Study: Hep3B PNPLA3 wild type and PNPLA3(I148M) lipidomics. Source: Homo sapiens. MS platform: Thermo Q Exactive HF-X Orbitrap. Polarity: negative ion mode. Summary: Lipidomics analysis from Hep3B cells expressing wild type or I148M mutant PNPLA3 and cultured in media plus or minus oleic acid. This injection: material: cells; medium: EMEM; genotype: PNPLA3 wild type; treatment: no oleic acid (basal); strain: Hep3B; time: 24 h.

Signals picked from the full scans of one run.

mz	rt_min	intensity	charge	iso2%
734.6848	11.69	8.7e4	-	-
812.5812	11.69	8.0e4	-	-
795.6343	11.69	7.9e4	3	-
767.5541	11.71	1.8e5	-	-
1578.0695	11.71	1.2e5	1	-
1535.1071	11.71	8.0e4	-	-
221.1544	11.71	7.9e4	-	-
704.5232	11.72	2.4e5	1	-
1563.1326	11.72	1.8e5	1	-
859.5327	11.72	1.4e5	-	-
831.6482	11.72	9.1e4	-	-
904.5335	11.72	7.8e4	-	-
233.9302	11.72	5.8e4	-	-
1493.1275	11.74	1.5e5	1	-
1589.1495	11.74	1.2e5	1	-
1530.1531	11.74	9.6e4	-	-
933.5805	11.75	1.5e5	-	-
927.5633	11.75	1.5e5	-	-
787.5731	11.75	1.3e5	-	-
1555.1648	11.77	2.1e5	1	-
797.1806	11.77	1.2e5	-	-
397.3687	11.77	7.8e4	-	-
1648.0831	11.77	5.7e4	-	-
1517.1438	11.78	1.4e5	1	-
797.1967	11.78	1.3e5	-	-
1611.1457	11.78	8.8e4	-	-
1550.2128	11.80	3.3e5	1	44
798.0101	11.80	1.1e5	-	-
904.6068	11.80	1.1e5	-	-
1529.1466	11.81	1.4e5	-	-
1587.1389	11.81	1.0e5	-	-
791.0823	11.81	8.0e4	-	-
1543.1655	11.83	3.0e5	1	43
790.1566	11.83	1.1e5	-	-
1539.1310	11.83	9.0e4	-	-
804.2093	11.83	9.0e4	-	-
1621.1221	11.83	8.3e4	-	-
207.1442	11.83	7.7e4	-	-
790.9796	11.83	7.7e4	-	-
868.5998	11.83	6.2e4	-	-
